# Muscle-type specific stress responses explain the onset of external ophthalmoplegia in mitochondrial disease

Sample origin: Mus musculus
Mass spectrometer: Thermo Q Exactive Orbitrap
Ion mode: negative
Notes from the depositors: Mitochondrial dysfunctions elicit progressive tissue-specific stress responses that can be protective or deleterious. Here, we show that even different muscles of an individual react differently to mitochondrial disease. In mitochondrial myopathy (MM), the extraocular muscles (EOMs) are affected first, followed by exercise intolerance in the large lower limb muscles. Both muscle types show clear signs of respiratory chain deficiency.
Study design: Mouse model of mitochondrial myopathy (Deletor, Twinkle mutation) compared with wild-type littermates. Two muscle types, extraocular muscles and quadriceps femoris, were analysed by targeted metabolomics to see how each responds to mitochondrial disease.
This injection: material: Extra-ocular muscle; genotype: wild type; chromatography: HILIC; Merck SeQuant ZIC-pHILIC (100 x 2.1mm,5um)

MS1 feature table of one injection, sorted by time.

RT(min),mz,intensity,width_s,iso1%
11.18,114.056,2.0e5,8,-
11.20,74.994,2.2e5,13,-
11.22,166.054,6.2e5,21,-
11.24,191.020,3.2e6,42,-
11.24,162.956,1.6e6,6,-
11.24,161.046,1.0e6,15,-
11.24,115.040,3.2e5,6,-
11.26,78.959,2.2e6,5,-
11.26,147.030,1.7e6,32,-
11.26,60.998,1.3e6,12,-
11.28,278.529,9.6e5,7,-
11.28,135.030,3.5e5,8,-
11.28,214.012,3.4e5,7,-
11.28,397.113,3.0e5,8,-
11.30,304.044,7.1e5,7,-
11.30,273.038,6.8e5,12,-
11.30,82.979,4.0e5,13,-
11.30,381.045,3.4e5,12,-
11.30,145.014,2.1e5,10,-
11.33,343.020,2.9e6,9,6
11.33,78.959,2.5e6,6,-
11.33,244.939,1.2e6,9,-
11.33,334.970,5.7e5,9,-
11.33,274.104,4.6e5,7,-
11.33,80.956,3.5e5,14,-
11.33,80.995,2.9e5,8,-
11.33,247.049,2.9e5,16,-
11.35,117.020,2.1e6,5,-
11.35,104.036,2.1e6,12,-
11.35,302.534,6.2e5,13,-
11.35,91.649,1.7e5,17,-
11.37,487.100,8.3e5,13,-
11.37,310.994,5.6e5,9,-
11.37,401.026,5.2e5,6,-
11.37,90.972,4.1e5,41,-
11.37,192.023,2.9e5,15,-
11.37,102.957,2.8e5,16,-
11.37,495.042,2.5e5,6,-
11.39,60.988,1.4e6,6,-
11.39,211.001,3.6e5,10,-
